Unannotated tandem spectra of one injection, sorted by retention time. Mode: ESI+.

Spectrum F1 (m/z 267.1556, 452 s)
# Abundant
267.156
# Less abundant
193.084,248.134,249.153

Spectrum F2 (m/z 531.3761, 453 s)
# Abundant
107.041,158.074,177.058,179.104,249.151,261.067,292.152,293.127,325.286,337.189,351.109,415.221,466.306,486.347,491.320,512.383,529.338,529.379

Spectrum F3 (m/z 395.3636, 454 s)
# Abundant
145.100,161.134,380.315,393.242,393.290,393.351,395.366
# Less abundant
113.071,133.109,199.209,221.241,227.183,233.072,249.254,255.205,261.220,276.294,350.341

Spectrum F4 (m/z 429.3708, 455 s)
# Abundant
203.140,411.366,427.324,427.353,429.367
# Less abundant
125.141,161.140,169.078,180.187,187.134,204.129,217.170,237.183,309.256,393.342,395.371,409.347,410.313

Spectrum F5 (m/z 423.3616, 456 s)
# Abundant
161.123,175.151,179.142,180.993,191.176,231.210,310.255,367.141,403.326,405.320,421.280,421.330,423.357
# Less abundant
105.071,119.087,245.219,294.123,406.364

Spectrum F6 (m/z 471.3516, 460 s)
# Abundant
431.273,453.333,454.311,469.356
# Less abundant
107.093,161.131,176.147,203.169,245.233,285.252,326.271,355.216,411.319,425.317,426.355,438.352,454.343,455.332

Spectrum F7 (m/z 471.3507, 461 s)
# Abundant
453.347,469.318,471.356
# Less abundant
99.047,126.138,145.101,189.090,189.150,200.145,261.121,267.145,335.271,393.313,407.284,411.394,424.397,452.353,453.307

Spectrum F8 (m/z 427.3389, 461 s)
# Abundant
427.340
# Less abundant
132.105,157.106,166.089,183.118,187.151,207.113,229.145,308.200,313.293,325.256,338.294,393.304,411.377,425.342
# Low abundance
95.081,203.181,223.166

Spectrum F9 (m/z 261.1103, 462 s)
# Abundant
261.109
# Less abundant
193.155
# Low abundance
201.172,241.202

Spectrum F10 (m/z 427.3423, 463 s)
# Abundant
83.086,95.043,97.070,135.123,171.082,191.180,217.191,240.192,306.037,369.308,407.316,408.354,409.340,410.242,411.355,425.254,425.316,425.349

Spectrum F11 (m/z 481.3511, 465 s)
# Abundant
479.346,481.353
# Less abundant
85.091,97.104,161.135,177.168,191.174,195.104,209.124,233.226,277.209,304.276,312.197,314.274,316.199,465.360,479.255,479.305

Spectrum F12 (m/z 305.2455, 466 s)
# Abundant
265.202

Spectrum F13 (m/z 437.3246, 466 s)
# Abundant
98.105,121.098,161.143,173.133,193.129,211.022,227.105,239.239,265.198,311.266,324.278,325.283,335.293,399.330,435.343
# Less abundant
109.086,157.104,421.361

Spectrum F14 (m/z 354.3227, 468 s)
# Abundant
114.076,129.094,131.088,149.136,177.169,206.111,221.168,231.097,237.229,239.232,264.247,314.301,317.323,319.152,331.314,333.298,336.259,352.221

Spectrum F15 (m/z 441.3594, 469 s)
# Abundant
95.055,95.074,99.096,121.104,149.134,179.133,191.180,235.165,243.209,311.208,314.234,405.346,408.330,423.330,423.365,424.361,439.339,439.413

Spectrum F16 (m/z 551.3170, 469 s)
# Abundant
549.380,551.320
# Less abundant
91.057,168.064,177.114,178.124,187.106,225.115,281.276,321.165,364.209,376.189,377.178,378.180,450.261,477.229,495.254,549.290

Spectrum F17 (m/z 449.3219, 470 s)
# Abundant
449.324
# Less abundant
447.339
# Low abundance
169.121,215.190,235.231,243.218,247.195,251.119,261.259,267.103,287.210,303.201,303.227,304.206,430.790,435.375,446.382,447.299

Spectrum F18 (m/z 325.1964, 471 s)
# Abundant
325.195
# Less abundant
85.062,85.107,123.118,178.171,205.195,265.255,269.218,275.271,283.256,285.239,293.281,307.266,310.320
# Low abundance
184.159

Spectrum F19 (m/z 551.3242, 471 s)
# Abundant
549.379,551.316
# Less abundant
199.086,231.120,273.175,275.203,293.187,295.165,338.085,339.107,355.186,356.338,421.209,451.263,454.355,485.381,534.290,548.324

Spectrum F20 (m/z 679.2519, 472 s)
# Abundant
337.104,365.135
# Less abundant
338.109,365.079,366.137,677.420,677.455,677.492
# Low abundance
248.001,344.270,367.247

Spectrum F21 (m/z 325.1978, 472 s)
# Abundant
325.195
# Less abundant
109.092,121.106,164.138,185.089,247.245,248.217,249.236,256.221,265.256,277.211,284.269,299.164,308.305
# Low abundance
235.211,254.280,323.302

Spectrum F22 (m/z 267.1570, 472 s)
# Abundant
267.157
# Less abundant
109.098

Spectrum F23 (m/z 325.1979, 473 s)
# Abundant
325.200
# Less abundant
85.925,189.144,213.999,223.138,228.215,265.267,270.128,289.164,309.316
# Low abundance
181.189,270.217,306.221

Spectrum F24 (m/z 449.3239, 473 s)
# Abundant
449.326
# Less abundant
189.122,190.080,196.047,207.094,233.152,257.150,271.201,304.231,332.211,351.292,410.340,429.369,431.278,431.369,432.318,447.334,447.397

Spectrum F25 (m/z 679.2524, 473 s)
# Abundant
337.101,365.137
# Less abundant
219.122,279.091,281.263,314.212,338.108,365.044,366.132,367.134,372.310,546.512,547.265,675.487,676.471,677.451,677.478
# Low abundance
240.097

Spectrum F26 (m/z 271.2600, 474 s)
# Abundant
271.259
# Less abundant
83.028,101.068,107.084,187.150,187.171,230.133,230.151
# Low abundance
118.062,171.130,236.171,269.243

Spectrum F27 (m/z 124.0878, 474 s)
# Abundant
124.087
# Less abundant
95.047

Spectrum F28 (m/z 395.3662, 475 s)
# Abundant
105.072,125.118,159.107,160.113,173.128,187.160,199.138,199.156,217.203,223.201,254.204,271.236,287.269,315.304,339.314,353.359,379.317,393.347

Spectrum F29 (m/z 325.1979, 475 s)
# Abundant
123.115,125.102,127.156,161.124,183.119,212.010,233.043,257.098,269.110,275.260,296.293,307.119,323.254
# Less abundant
171.132

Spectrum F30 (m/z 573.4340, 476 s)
# Abundant
115.077,139.065,145.111,158.091,257.008,261.110,280.143,291.042,337.100,365.131,397.367,410.359,413.335,425.303,455.315,455.375,553.395,571.379

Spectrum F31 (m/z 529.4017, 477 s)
# Abundant
529.404
# Less abundant
95.080,100.074,142.161,170.080,199.112,202.160,242.165,407.333,450.312,509.362,527.294,527.326,527.383
# Low abundance
149.121,165.090,169.094,390.324

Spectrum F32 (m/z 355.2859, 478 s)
# Abundant
97.101,118.068,137.105,168.118,223.195,231.151,244.226,255.097,257.140,295.296,296.273,299.138,313.301,331.323,335.280,340.289,353.087,353.318

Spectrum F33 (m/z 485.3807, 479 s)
# Abundant
485.382
# Low abundance
126.073,129.054,172.066,189.115,193.123,213.140,217.082,229.119,239.188,338.233,356.200,444.504,465.362,470.406,483.273,483.335,483.364

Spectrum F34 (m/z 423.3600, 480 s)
# Abundant
107.088,177.160,200.016,203.172,217.192,218.194,243.206,245.225,269.203,269.229,280.281,282.280,423.359
# Less abundant
133.094,149.143,191.162,214.173,405.344

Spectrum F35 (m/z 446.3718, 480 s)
# Abundant
95.088,159.116,169.103,175.140,179.167,191.101,207.118,251.185,255.156,269.181,303.203,409.357,426.331,427.307,427.359,428.353,444.341,446.365

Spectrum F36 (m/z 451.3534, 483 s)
# Abundant
151.151,171.121,173.135,177.168,187.153,189.166,195.141,201.158,203.178,213.175,215.173,241.200,247.246,295.233,391.312,391.334,449.326,449.357

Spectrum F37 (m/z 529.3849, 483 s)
# Abundant
119.084,131.090,157.098,159.119,175.142,189.163,213.163,217.165,225.101,265.265,409.328,487.386,529.381
# Less abundant
177.146,219.157,242.160,249.148,527.385

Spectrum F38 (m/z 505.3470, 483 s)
# Abundant
505.348
# Less abundant
461.323,503.285
# Low abundance
184.132,185.128,199.134,210.113,222.156,251.122,267.161,315.261,374.268,402.826,435.260,462.362,472.296,489.404,503.354

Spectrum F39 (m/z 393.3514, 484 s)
# Abundant
81.065,83.076,93.073,105.070,117.042,117.067,145.088,157.104,159.129,163.145,187.143,213.140,301.277,309.255,315.269,339.308,377.329,391.278

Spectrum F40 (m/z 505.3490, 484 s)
# Abundant
165.125,181.021,225.178,255.179,326.069,440.402,454.344,461.336,463.331,469.417,502.337,503.311,503.397
# Less abundant
187.141,213.171,350.125,353.288,461.280

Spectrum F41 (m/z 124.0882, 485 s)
# Abundant
124.089

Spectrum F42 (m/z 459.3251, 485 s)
# Abundant
459.323
# Less abundant
411.361,439.364,457.369
# Low abundance
95.091,99.049,157.100,159.091,175.150,189.169,243.192,301.208,303.229,412.361,413.361,429.283,440.366,457.310

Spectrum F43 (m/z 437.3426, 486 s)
# Abundant
437.343
# Less abundant
167.142,239.152,421.306
# Low abundance
125.092,141.124,157.102,161.124,168.139,179.115,187.127,187.152,209.094,213.153,217.185,219.169,419.340,421.353

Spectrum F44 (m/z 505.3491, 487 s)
# Abundant
121.100,123.121,223.124,332.261,463.316,463.354,481.363,503.327
# Less abundant
127.072,176.115,199.127,234.124,289.182,439.332,459.339,461.338,463.219,464.380

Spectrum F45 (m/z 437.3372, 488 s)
# Abundant
95.016,125.040,147.079,191.180,249.100,283.243,292.202,372.177,421.359,435.262,437.336
# Less abundant
229.051,239.180,245.223,264.265,287.258,309.290,435.318

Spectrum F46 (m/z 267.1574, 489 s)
# Abundant
109.101,139.148,221.156,249.135,251.063

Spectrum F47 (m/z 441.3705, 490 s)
# Abundant
441.367
# Less abundant
121.100,421.302,423.356,439.373
# Low abundance
99.081,111.082,137.122,179.171,197.140,203.128,204.203,211.145,235.162,243.175,262.160,301.241,383.320

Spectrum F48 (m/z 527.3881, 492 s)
# Abundant
527.387
# Less abundant
89.025,159.114,181.080,201.167,213.132,241.209,243.114,251.137,321.318,341.209,467.327,481.281,497.148,524.318,524.369,525.376,525.428

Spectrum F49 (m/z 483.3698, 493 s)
# Abundant
481.340,481.386,483.364
# Less abundant
95.049,129.091,163.086,171.139,179.029,189.169,229.148,265.105,279.230,281.255,299.248,353.298,355.332,423.230,439.299

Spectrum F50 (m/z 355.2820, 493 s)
# Abundant
331.307,355.285
# Less abundant
97.084,159.123,169.093,222.055,223.052,251.229,291.162,309.317,313.301,317.240,319.278,332.297,333.295,337.296,353.141,353.220

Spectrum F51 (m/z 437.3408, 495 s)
# Abundant
109.065,109.102,233.150,241.208,297.197,335.720,421.316,435.353,437.341
# Less abundant
163.108,167.063,171.118,189.157,233.198,235.134,269.229,301.219,302.226

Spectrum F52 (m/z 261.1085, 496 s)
# Abundant
261.109
# Less abundant
133.107

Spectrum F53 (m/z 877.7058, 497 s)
# Abundant
439.352
# Less abundant
440.355,441.336,441.375,875.584
# Low abundance
175.145,191.098,212.142,440.274,441.295,475.409,477.350,491.355,537.390,596.367,874.520,874.559,875.635

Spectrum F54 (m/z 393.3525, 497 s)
# Abundant
139.152,157.104,175.150,253.167,289.208,393.351
# Less abundant
81.076,95.084,107.082,109.094,149.060,215.188,239.187,252.185,289.178,299.277,377.340,391.319

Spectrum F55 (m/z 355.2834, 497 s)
# Abundant
353.360,355.283
# Less abundant
113.082,181.104,181.166,230.146,253.285,255.223,303.313,311.091,314.252,331.252,331.302,333.305,337.343,353.208,353.256,353.395

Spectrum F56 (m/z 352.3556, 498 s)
# Abundant
352.354
# Less abundant
88.089,99.121,137.136,153.129,166.100,170.160,173.117,183.125,198.159,222.047,227.164,254.250,268.233,294.139,331.296,333.204,350.196

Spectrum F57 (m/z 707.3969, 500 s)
# Abundant
365.138,707.393
# Less abundant
117.056,117.084,157.107,175.139,184.074,233.169,280.275,320.240,337.106,365.084,368.257,483.361,704.454,704.504,705.457,705.514

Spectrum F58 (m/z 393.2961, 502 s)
# Abundant
149.023,167.034,393.294
# Less abundant
113.131,150.027
# Low abundance
167.007,168.015,279.152,281.178

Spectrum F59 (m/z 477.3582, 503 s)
# Abundant
477.355
# Less abundant
95.049,109.064,170.026,209.093,279.236,308.303,331.085,393.271,393.302,424.381,461.310,463.324,471.671,475.305
# Low abundance
297.145,429.325,457.255

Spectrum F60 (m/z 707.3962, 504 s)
# Abundant
707.399
# Less abundant
117.088,178.109,193.076,297.022,337.102,365.132,366.104,366.136,577.249,597.294,651.329,653.351,704.478,704.543,705.429,705.472,705.534

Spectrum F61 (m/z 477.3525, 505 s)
# Abundant
125.096,141.098,151.070,167.105,169.074,176.142,209.133,221.138,235.215,293.226,317.235,345.308,353.339,367.256,474.355,475.274,475.330,475.383

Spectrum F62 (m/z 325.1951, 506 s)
# Abundant
325.196
# Less abundant
95.082,163.138,186.198,187.149,191.166,199.153,269.145,309.223,323.198,323.335
# Low abundance
144.136

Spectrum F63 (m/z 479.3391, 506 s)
# Abundant
151.114,200.072,205.153,279.243,418.129,477.269,477.347,477.439
# Less abundant
203.133,205.124,223.227,393.318,440.357,441.344,461.331,463.302,477.158,477.207

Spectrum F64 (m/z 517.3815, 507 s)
# Abundant
261.147,515.369,517.378
# Less abundant
103.075,140.083,163.072,176.125,207.109,218.194,223.164,233.077,233.119,262.129,262.150,345.320,514.348,514.406,515.434

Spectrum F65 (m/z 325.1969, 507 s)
# Abundant
325.199
# Less abundant
101.058,157.123,167.106,186.132,215.179,217.115,264.277,265.260,269.121,291.199

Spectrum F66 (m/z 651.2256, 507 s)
# Abundant
337.100,338.109
# Less abundant
153.100,167.142,261.105,322.281,337.041,551.384,575.311,649.400,649.465
# Low abundance
91.054,181.124,247.142,307.226,339.090,412.936,632.496

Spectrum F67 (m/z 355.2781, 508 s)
# Abundant
130.044,139.144,169.132,337.337,338.341,353.058,353.161,353.276,353.365

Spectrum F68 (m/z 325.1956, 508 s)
# Abundant
325.197
# Less abundant
121.108,180.871,185.137,199.147,243.866,303.290,307.240,307.282,323.152,323.249,323.326

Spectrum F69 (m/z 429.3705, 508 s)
# Abundant
427.358,429.365
# Less abundant
91.054,95.083,97.064,143.103,147.109,163.108,173.099,191.177,214.162,217.191,226.128,253.195,253.252,324.220,392.354,412.335

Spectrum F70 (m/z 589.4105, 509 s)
# Abundant
261.216,307.171,333.169,405.354,427.361,573.431,587.379,587.454,589.407
# Less abundant
135.123,141.124,235.103,258.183,319.154,334.236,335.229,369.342,572.419

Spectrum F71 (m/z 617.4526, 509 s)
# Abundant
319.237,614.450,615.429,615.459
# Less abundant
105.074,171.120,193.121,247.072,255.208,265.194,281.257,289.157,293.245,322.247,411.355,413.312,557.958,615.354

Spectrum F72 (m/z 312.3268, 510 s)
# Abundant
312.323
# Less abundant
99.048,139.149,175.147,189.112,215.134,293.181
# Low abundance
85.093,199.139,272.046,277.204,293.219

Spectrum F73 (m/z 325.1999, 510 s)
# Abundant
325.196
# Less abundant
97.101,213.139,245.138,289.159,306.289,307.021,307.205,307.304

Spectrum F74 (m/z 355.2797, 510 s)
# Abundant
355.281
# Less abundant
177.121,197.226,229.193,239.229,281.145,292.154,306.900,307.289,318.273,337.338,353.268,353.676

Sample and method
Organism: Homo sapiens
Acquired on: maXis
Study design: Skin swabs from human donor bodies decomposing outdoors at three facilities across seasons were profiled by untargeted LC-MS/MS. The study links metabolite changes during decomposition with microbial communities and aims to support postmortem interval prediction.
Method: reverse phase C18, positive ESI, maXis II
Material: skin swab
Treatment: decomposition of donor body outdoors
Extract: 80% methanol
Clinical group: deceased
Data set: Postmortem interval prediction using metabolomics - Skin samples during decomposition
